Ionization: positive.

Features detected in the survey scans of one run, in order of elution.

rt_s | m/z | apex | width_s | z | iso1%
449 | 584.404 | 4.0e3 | 3 | - | -
449 | 560.404 | 4.0e3 | 3 | 1 | 42
449 | 378.298 | 5.6e3 | 8 | - | -
449 | 560.410 | 4.0e3 | 26 | 1 | 42
450 | 562.420 | 1.4e4 | 3 | 1 | 34
450 | 679.418 | 6.3e3 | 3 | 1 | 40
450 | 229.139 | 5.9e3 | 15 | - | -
450 | 563.431 | 4.8e3 | 3 | - | -
450 | 383.278 | 4.3e3 | 11 | - | -
450 | 256.263 | 2.2e4 | 4 | - | -
450 | 149.082 | 4.5e3 | 31 | - | -
450 | 400.273 | 4.1e3 | 3 | - | -
450 | 142.984 | 5.2e3 | 3 | - | -
450 | 639.214 | 3.8e3 | 4 | - | -
450 | 321.213 | 1.6e4 | 2 | - | -
450 | 332.334 | 1.6e4 | 1 | - | -
450 | 280.099 | 8.2e3 | 2 | - | -
450 | 241.884 | 8.1e3 | 1 | - | -
450 | 310.310 | 7.4e3 | 6 | - | -
450 | 151.033 | 7.2e3 | 2 | - | -
451 | 343.286 | 1.7e4 | 18 | - | -
451 | 110.007 | 3.9e3 | 2 | - | -
451 | 257.266 | 3.7e3 | 4 | - | -
451 | 158.026 | 2.2e4 | 29 | - | -
451 | 229.143 | 5.9e3 | 4 | - | -
452 | 403.282 | 5.5e3 | 3 | - | -
452 | 354.286 | 4.8e3 | 26 | - | -
452 | 359.238 | 4.4e3 | 14 | - | -
452 | 403.277 | 5.8e3 | 2 | - | -
452 | 311.151 | 2.9e4 | 3 | 1 | 19
452 | 255.232 | 1.4e4 | 3 | - | -
452 | 334.204 | 1.3e4 | 3 | - | -
452 | 318.228 | 1.1e4 | 2 | 1 | 30
452 | 293.179 | 9.3e3 | 3 | - | -
452 | 299.194 | 5.1e3 | 2 | - | -
453 | 575.506 | 4.5e3 | 20 | - | -
453 | 370.276 | 4.0e3 | 5 | - | -
453 | 735.675 | 1.6e4 | 2 | - | -
453 | 796.546 | 6.7e3 | 1 | - | -
453 | 325.138 | 6.3e3 | 3 | - | -
453 | 378.185 | 6.1e3 | 2 | 2 | 40
453 | 742.780 | 4.6e3 | 1 | - | -
454 | 368.199 | 2.0e4 | 2 | 2 | 43
454 | 455.181 | 1.9e4 | 2 | 1 | 24
454 | 714.737 | 1.3e4 | 2 | - | -
454 | 721.185 | 1.3e4 | 2 | - | -
454 | 159.075 | 1.2e4 | 3 | - | -
454 | 377.184 | 1.2e4 | 3 | 2 | 48
454 | 473.416 | 1.0e4 | 2 | - | -
454 | 804.400 | 7.2e3 | 3 | 1 | 38
454 | 484.437 | 7.0e3 | 3 | - | -
454 | 753.363 | 6.3e3 | 2 | - | -
454 | 529.255 | 5.2e3 | 3 | - | -
454 | 360.210 | 5.2e3 | 2 | 2 | 61
454 | 354.280 | 4.0e3 | 3 | - | -
454 | 510.450 | 7.3e3 | 3 | 1 | 30
455 | 518.363 | 4.9e3 | 4 | - | -
455 | 606.548 | 4.2e3 | 10 | - | -
455 | 703.849 | 4.0e3 | 3 | - | -
455 | 629.552 | 3.9e3 | 3 | - | -
455 | 327.216 | 2.6e4 | 3 | 1 | 29
455 | 118.065 | 2.4e4 | 92 | - | -
455 | 259.166 | 1.6e4 | 3 | - | -
455 | 605.550 | 1.1e4 | 34 | 1 | 41
455 | 744.594 | 7.8e3 | 2 | - | -
455 | 752.518 | 6.8e3 | 13 | - | -
455 | 717.683 | 6.2e3 | 2 | - | -
455 | 135.117 | 5.9e3 | 3 | - | -
455 | 633.521 | 5.8e3 | 3 | 1 | 38
455 | 236.168 | 5.1e3 | 2 | - | -
455 | 604.536 | 5.1e3 | 39 | - | -
455 | 209.153 | 5.1e3 | 2 | - | -
455 | 757.381 | 4.5e3 | 3 | - | -
455 | 814.635 | 4.5e3 | 35 | - | -
455 | 167.105 | 4.3e3 | 3 | - | -
455 | 163.147 | 4.3e3 | 4 | - | -
455 | 145.100 | 4.2e3 | 3 | - | -
455 | 193.121 | 4.1e3 | 3 | - | -
455 | 235.169 | 2.6e4 | 3 | - | -
455 | 746.595 | 2.3e4 | 46 | - | -
455 | 733.380 | 2.3e4 | 3 | 1 | 45
455 | 754.535 | 2.1e4 | 3 | 1 | 37
455 | 359.165 | 2.0e4 | 3 | 1 | 20
455 | 782.851 | 1.8e4 | 2 | - | -
455 | 850.553 | 1.7e4 | 3 | 1 | 42
455 | 669.415 | 1.7e4 | 4 | 1 | 36
455 | 259.170 | 1.5e4 | 3 | - | -
455 | 207.136 | 1.4e4 | 3 | - | -
455 | 687.388 | 1.4e4 | 3 | 1 | 40
455 | 627.533 | 1.3e4 | 38 | 1 | 42
455 | 364.164 | 9.7e3 | 4 | - | -
455 | 772.612 | 8.3e3 | 48 | 1 | 37
455 | 411.180 | 8.0e3 | 5 | 1 | 29
455 | 876.569 | 7.3e3 | 3 | 1 | 50
455 | 128.061 | 7.3e3 | 3 | - | -
455 | 203.179 | 7.1e3 | 3 | - | -
455 | 675.430 | 6.8e3 | 3 | 1 | 41
455 | 778.537 | 6.6e3 | 3 | 1 | 28
455 | 115.053 | 6.6e3 | 3 | - | -
455 | 417.198 | 6.3e3 | 3 | - | -
455 | 223.167 | 6.2e3 | 3 | - | -
455 | 177.163 | 6.0e3 | 3 | - | -
455 | 131.084 | 5.9e3 | 3 | - | -
455 | 271.279 | 5.8e3 | 4 | - | -
455 | 249.185 | 5.7e3 | 2 | - | -
455 | 816.583 | 5.2e3 | 3 | 1 | 31
455 | 575.502 | 5.2e3 | 15 | - | -
455 | 770.608 | 5.1e3 | 5 | - | -
455 | 171.115 | 5.0e3 | 2 | - | -
455 | 191.179 | 4.6e3 | 3 | - | -
455 | 702.542 | 4.5e3 | 15 | - | -
455 | 358.164 | 4.4e3 | 3 | - | -
455 | 755.373 | 4.3e3 | 4 | - | -
455 | 189.124 | 4.3e3 | 2 | - | -
455 | 346.271 | 4.2e3 | 3 | - | -
455 | 757.372 | 4.1e3 | 3 | - | -
455 | 848.541 | 4.1e3 | 3 | - | -
455 | 793.551 | 4.1e3 | 3 | - | -
455 | 105.069 | 4.0e3 | 3 | - | -
455 | 601.517 | 3.9e3 | 5 | 1 | 39
455 | 161.093 | 3.8e3 | 3 | - | -
455 | 151.147 | 3.8e3 | 3 | - | -
456 | 794.590 | 1.4e4 | 5 | - | -
456 | 343.788 | 7.4e3 | 50 | - | -
456 | 121.100 | 4.6e3 | 3 | - | -
456 | 813.683 | 4.2e3 | 36 | - | -
456 | 149.094 | 4.1e3 | 2 | - | -
456 | 161.096 | 4.0e3 | 3 | - | -
456 | 480.343 | 1.4e4 | 3 | - | -
456 | 215.089 | 4.5e3 | 2 | - | -
457 | 383.205 | 4.2e3 | 2 | - | -
457 | 752.529 | 5.0e3 | 2 | - | -
457 | 425.287 | 1.6e4 | 3 | 1 | 21
457 | 239.234 | 4.5e3 | 3 | - | -
458 | 415.231 | 5.2e3 | 3 | 1 | 33
458 | 215.092 | 4.9e3 | 59 | - | -
458 | 399.254 | 4.1e3 | 6 | - | -
458 | 544.376 | 4.1e3 | 5 | - | -
458 | 166.105 | 3.9e3 | 13 | - | -
459 | 149.081 | 4.8e3 | 3 | - | -
459 | 383.277 | 4.4e3 | 4 | - | -
459 | 174.127 | 4.3e3 | 3 | - | -
459 | 387.182 | 2.5e4 | 3 | 1 | 22
459 | 369.209 | 1.9e4 | 2 | 1 | 19
459 | 343.286 | 1.7e4 | 26 | - | -
459 | 385.179 | 4.7e3 | 3 | - | -
459 | 247.167 | 4.6e3 | 5 | - | -
459 | 359.244 | 4.4e3 | 2 | - | -
459 | 353.232 | 3.9e3 | 2 | - | -
460 | 375.226 | 2.7e4 | 3 | 1 | 19
460 | 621.439 | 1.1e4 | 25 | 1 | 26
460 | 506.360 | 5.6e3 | 4 | 1 | 32
461 | 546.486 | 9.9e3 | 4 | 1 | 34
461 | 583.323 | 6.2e3 | 13 | - | -
461 | 750.533 | 5.6e3 | 5 | 1 | 53
461 | 601.519 | 3.7e3 | 19 | 1 | 37
461 | 335.165 | 2.3e4 | 3 | 1 | 18
461 | 876.569 | 1.9e4 | 3 | 1 | 43
461 | 725.830 | 1.9e4 | 2 | - | -
461 | 808.873 | 1.8e4 | 2 | - | -
461 | 836.610 | 1.5e4 | 3 | 1 | 38
461 | 752.527 | 1.4e4 | 3 | 1 | 31
461 | 666.478 | 1.4e4 | 3 | - | -
461 | 724.519 | 1.4e4 | 25 | - | -
461 | 603.533 | 1.3e4 | 42 | - | -
461 | 175.146 | 1.2e4 | 3 | - | -
461 | 790.559 | 1.1e4 | 3 | 1 | 28
461 | 161.131 | 1.1e4 | 3 | - | -
461 | 742.552 | 1.0e4 | 3 | - | -
461 | 465.235 | 9.7e3 | 3 | - | -
461 | 189.163 | 9.6e3 | 3 | - | -
461 | 344.241 | 9.2e3 | 3 | 1 | 32
461 | 854.561 | 8.9e3 | 3 | 1 | 34
461 | 783.074 | 8.6e3 | 2 | - | -
461 | 747.601 | 8.6e3 | 48 | - | -
461 | 577.519 | 8.6e3 | 38 | - | -
461 | 193.157 | 8.5e3 | 3 | - | -
461 | 163.147 | 8.1e3 | 3 | - | -
461 | 207.172 | 7.9e3 | 3 | - | -
461 | 360.222 | 7.7e3 | 3 | - | -
461 | 147.116 | 7.5e3 | 3 | - | -
461 | 133.099 | 7.4e3 | 2 | - | -
461 | 179.141 | 7.2e3 | 3 | - | -
461 | 341.162 | 7.0e3 | 4 | - | -
461 | 740.551 | 6.9e3 | 3 | - | -
461 | 709.495 | 5.5e3 | 42 | - | -
461 | 802.519 | 5.3e3 | 3 | 1 | 37
461 | 461.190 | 5.3e3 | 3 | - | -
461 | 135.116 | 5.1e3 | 3 | - | -
461 | 259.242 | 5.0e3 | 3 | - | -
461 | 822.529 | 4.8e3 | 3 | 1 | 31
461 | 858.596 | 4.8e3 | 3 | - | -
461 | 599.503 | 4.6e3 | 11 | - | -
461 | 109.100 | 4.5e3 | 2 | - | -
461 | 711.540 | 4.5e3 | 3 | - | -
461 | 543.477 | 4.5e3 | 2 | - | -
461 | 565.312 | 4.2e3 | 12 | 1 | 34
461 | 625.518 | 4.1e3 | 38 | - | -
461 | 121.099 | 4.0e3 | 3 | - | -
461 | 414.271 | 3.8e3 | 12 | - | -
462 | 794.586 | 2.7e4 | 3 | 1 | 37
462 | 766.572 | 2.4e4 | 3 | 1 | 32
462 | 778.536 | 1.8e4 | 3 | 1 | 41
462 | 723.493 | 1.7e4 | 3 | - | -
462 | 830.563 | 1.6e4 | 3 | 1 | 25
462 | 666.483 | 1.4e4 | 3 | - | -
462 | 707.374 | 1.2e4 | 3 | - | -
462 | 816.583 | 1.2e4 | 3 | 1 | 40
462 | 824.556 | 1.2e4 | 3 | 1 | 29
462 | 741.534 | 1.2e4 | 3 | - | -
462 | 393.201 | 1.2e4 | 3 | 1 | 20
462 | 639.389 | 1.1e4 | 3 | 1 | 37
462 | 848.541 | 9.3e3 | 3 | 1 | 34
462 | 149.131 | 8.2e3 | 2 | - | -
462 | 744.594 | 7.8e3 | 5 | 1 | 51
462 | 764.546 | 6.8e3 | 3 | 1 | 29
462 | 792.582 | 6.7e3 | 3 | - | -
462 | 437.191 | 6.7e3 | 11 | - | -
462 | 406.264 | 6.3e3 | 31 | - | -
462 | 303.216 | 6.2e3 | 3 | 1 | 35
462 | 221.227 | 6.1e3 | 3 | - | -
462 | 749.511 | 6.1e3 | 3 | - | -
462 | 818.595 | 5.5e3 | 3 | - | -
462 | 119.084 | 5.3e3 | 3 | - | -
462 | 165.123 | 5.0e3 | 3 | - | -
462 | 856.574 | 4.9e3 | 3 | - | -
462 | 105.069 | 4.6e3 | 3 | - | -
462 | 941.608 | 4.4e3 | 2 | 1 | 50
462 | 334.166 | 4.1e3 | 2 | - | -
462 | 824.550 | 1.1e4 | 5 | - | -
462 | 793.553 | 9.0e3 | 2 | - | -
462 | 341.303 | 7.4e3 | 17 | - | -
462 | 641.377 | 5.2e3 | 4 | 1 | 40
462 | 709.364 | 4.7e3 | 3 | - | -
462 | 909.537 | 4.5e3 | 39 | - | -
462 | 623.316 | 1.1e4 | 15 | 1 | 29
462 | 362.244 | 4.3e3 | 3 | - | -
463 | 358.301 | 7.8e3 | 3 | - | -
463 | 441.248 | 4.3e3 | 2 | - | -
463 | 537.341 | 2.8e4 | 21 | - | -
463 | 247.241 | 1.1e4 | 3 | - | -
463 | 379.280 | 6.1e3 | 3 | - | -
463 | 429.302 | 9.2e3 | 4 | 1 | 27
463 | 407.314 | 9.0e3 | 3 | 1 | 25
463 | 363.263 | 4.2e3 | 2 | - | -
464 | 429.294 | 9.0e3 | 3 | 1 | 27
464 | 649.469 | 4.2e3 | 3 | - | -
464 | 713.436 | 5.5e3 | 2 | - | -
464 | 353.264 | 2.4e4 | 3 | - | -
464 | 415.236 | 1.7e4 | 3 | 1 | 26
464 | 185.115 | 1.1e4 | 29 | - | -
464 | 350.257 | 8.7e3 | 3 | 2 | 39
464 | 205.633 | 6.1e3 | 3 | - | -
464 | 399.258 | 5.7e3 | 5 | - | -
464 | 218.151 | 4.1e3 | 12 | - | -
465 | 354.281 | 7.7e3 | 9 | - | -
465 | 733.556 | 5.1e3 | 22 | - | -
465 | 148.086 | 3.9e3 | 42 | - | -
466 | 713.446 | 5.1e3 | 13 | - | -
466 | 744.593 | 6.4e3 | 4 | - | -
466 | 400.303 | 4.4e3 | 57 | - | -
467 | 354.285 | 6.6e3 | 6 | 1 | 26
467 | 427.304 | 6.6e3 | 67 | - | -
467 | 492.348 | 4.1e3 | 3 | - | -
468 | 210.127 | 1.0e4 | 3 | - | -
468 | 472.359 | 5.9e3 | 6 | - | -
468 | 728.567 | 5.2e3 | 3 | - | -
468 | 665.465 | 8.1e3 | 45 | - | -
468 | 752.517 | 6.0e3 | 3 | - | -
468 | 437.191 | 5.6e3 | 2 | 1 | 30
468 | 574.385 | 1.2e4 | 3 | 1 | 31
468 | 217.104 | 7.2e3 | 12 | - | -
468 | 104.106 | 4.5e3 | 13 | - | -
468 | 552.401 | 2.5e4 | 3 | 1 | 24
469 | 512.502 | 2.4e4 | 3 | 1 | 32
469 | 331.263 | 1.6e4 | 3 | 1 | 21
469 | 375.227 | 1.2e4 | 3 | - | -
469 | 744.579 | 7.5e3 | 3 | - | -
469 | 362.237 | 4.7e3 | 26 | - | -
469 | 387.182 | 4.3e3 | 3 | - | -
469 | 247.241 | 2.5e4 | 3 | 1 | 18
469 | 441.250 | 1.5e4 | 3 | 1 | 24
469 | 605.549 | 8.0e3 | 23 | - | -
469 | 437.195 | 6.3e3 | 7 | - | -
469 | 248.242 | 4.5e3 | 2 | - | -
470 | 376.275 | 9.1e3 | 2 | 2 | 48
470 | 227.627 | 4.0e3 | 3 | - | -
470 | 558.353 | 2.4e4 | 3 | 1 | 28
470 | 518.364 | 4.1e3 | 4 | - | -
470 | 494.317 | 8.7e3 | 35 | - | -
470 | 580.333 | 4.4e3 | 3 | - | -
471 | 91.504 | 1.7e4 | 23 | - | -
471 | 578.420 | 1.6e4 | 4 | 1 | 22
471 | 351.227 | 1.4e4 | 3 | 1 | 19
471 | 289.250 | 8.5e3 | 2 | - | -
471 | 600.402 | 6.4e3 | 3 | 1 | 33
471 | 757.555 | 4.7e3 | 3 | - | -
471 | 345.208 | 4.7e3 | 2 | 1 | 27
472 | 457.347 | 4.2e3 | 4 | 1 | 37
472 | 345.212 | 4.7e3 | 3 | 1 | 27
472 | 355.069 | 1.4e4 | 3 | 1 | 33
472 | 371.100 | 1.0e4 | 2 | - | -
472 | 167.986 | 4.7e3 | 23 | - | -
473 | 559.130 | 2.0e4 | 3 | 1 | 45
473 | 539.348 | 5.4e3 | 4 | - | -
473 | 218.151 | 3.9e3 | 5 | - | -
474 | 100.510 | 5.5e3 | 23 | - | -
474 | 69.994 | 4.5e3 | 23 | - | -
474 | 99.512 | 1.3e4 | 22 | - | -
474 | 666.483 | 6.4e3 | 4 | - | -
474 | 98.960 | 1.8e4 | 23 | - | -
474 | 478.326 | 4.4e3 | 8 | - | -
475 | 165.990 | 1.2e4 | 87 | - | -
475 | 100.956 | 7.4e3 | 24 | - | -
475 | 560.418 | 4.1e3 | 3 | - | -
475 | 359.243 | 5.6e3 | 3 | - | -
475 | 516.383 | 5.2e3 | 11 | - | -
475 | 236.073 | 5.6e3 | 8 | - | -
475 | 639.216 | 4.7e3 | 9 | - | -
476 | 140.996 | 1.5e4 | 27 | - | -
476 | 145.954 | 4.7e3 | 23 | - | -
476 | 825.478 | 4.3e3 | 16 | 1 | 59
477 | 328.320 | 8.6e3 | 3 | - | -
477 | 665.466 | 8.5e3 | 21 | - | -
477 | 560.409 | 4.5e3 | 3 | - | -
477 | 638.215 | 7.8e3 | 9 | - | -
477 | 562.386 | 4.3e3 | 3 | 1 | 31
477 | 723.507 | 4.3e3 | 2 | - | -
477 | 284.910 | 3.8e3 | 41 | - | -
478 | 143.959 | 1.0e4 | 24 | - | -
478 | 428.334 | 9.2e3 | 13 | - | -
478 | 472.363 | 7.7e3 | 12 | - | -
478 | 184.985 | 1.6e4 | 24 | 1 | 9
478 | 883.502 | 3.9e3 | 21 | 1 | 37
478 | 752.521 | 7.3e3 | 10 | - | -
478 | 460.270 | 3.8e3 | 20 | - | -
479 | 667.556 | 5.9e3 | 2 | 1 | 48
479 | 473.298 | 4.3e3 | 3 | - | -
479 | 538.331 | 1.9e4 | 5 | 1 | 25
479 | 261.130 | 7.8e3 | 38 | - | -
479 | 494.590 | 6.6e3 | 3 | - | -
479 | 882.492 | 5.2e3 | 36 | - | -
479 | 604.435 | 4.6e3 | 8 | - | -
479 | 709.488 | 4.4e3 | 4 | - | -
479 | 796.516 | 4.5e3 | 5 | - | -
480 | 166.104 | 6.0e3 | 20 | - | -
480 | 718.572 | 3.8e3 | 27 | 1 | 51
480 | 125.986 | 2.9e4 | 2 | - | -
480 | 256.266 | 1.1e4 | 3 | - | -
480 | 310.311 | 9.1e3 | 2 | - | -
480 | 280.095 | 8.7e3 | 13 | - | -
480 | 241.883 | 8.7e3 | 1 | - | -
480 | 393.213 | 7.9e3 | 2 | - | -
480 | 382.317 | 5.4e3 | 2 | - | -
481 | 377.241 | 2.5e4 | 2 | 1 | 23
481 | 389.197 | 2.3e4 | 2 | 1 | 21
481 | 184.072 | 1.6e4 | 55 | - | -
481 | 564.339 | 9.2e3 | 3 | - | -
481 | 387.196 | 4.8e3 | 3 | 1 | 27
481 | 760.868 | 1.6e4 | 27 | 1 | 7
481 | 734.567 | 1.3e4 | 47 | - | -
481 | 496.373 | 1.0e4 | 5 | - | -
481 | 744.593 | 8.0e3 | 26 | - | -
481 | 518.356 | 5.6e3 | 4 | 1 | 27
481 | 562.417 | 4.8e3 | 3 | - | -
482 | 708.489 | 1.2e4 | 56 | - | -
482 | 723.520 | 7.0e3 | 2 | - | -
482 | 422.301 | 6.2e3 | 6 | - | -
482 | 763.604 | 4.4e3 | 42 | - | -
482 | 229.139 | 9.0e3 | 25 | - | -
482 | 706.589 | 8.0e3 | 33 | 1 | 21
482 | 466.533 | 3.9e3 | 4 | 1 | 33
483 | 540.534 | 2.3e4 | 3 | 1 | 32
483 | 538.422 | 1.3e4 | 2 | 1 | 30
483 | 522.388 | 4.3e3 | 3 | - | -
483 | 189.113 | 4.3e3 | 153 | - | -
483 | 354.282 | 6.9e3 | 16 | - | -
483 | 489.361 | 8.0e3 | 75 | - | -
484 | 330.282 | 1.1e4 | 3 | - | -
484 | 111.020 | 5.1e3 | 29 | - | -
484 | 282.277 | 3.9e3 | 19 | - | -
485 | 564.440 | 1.7e4 | 3 | 1 | 32
485 | 104.106 | 5.3e3 | 7 | - | -
485 | 560.406 | 1.3e4 | 6 | 1 | 39
485 | 393.219 | 6.8e3 | 3 | 1 | 24
485 | 372.291 | 4.7e3 | 6 | 1 | 21
486 | 867.542 | 2.5e4 | 27 | 1 | 40
486 | 354.195 | 8.2e3 | 1 | - | -
486 | 437.190 | 6.6e3 | 11 | 1 | 30
486 | 856.576 | 5.2e3 | 2 | - | -
486 | 802.519 | 4.3e3 | 3 | - | -
486 | 858.598 | 4.3e3 | 3 | - | -
486 | 667.482 | 4.1e3 | 4 | - | -
486 | 699.528 | 4.1e3 | 3 | - | -
486 | 659.375 | 4.0e3 | 2 | 1 | 45
486 | 866.531 | 3.9e3 | 9 | - | -
486 | 893.557 | 1.1e4 | 27 | 1 | 42
486 | 742.534 | 8.5e3 | 3 | - | -
486 | 713.446 | 6.4e3 | 8 | 1 | 38
487 | 229.142 | 6.2e3 | 2 | - | -
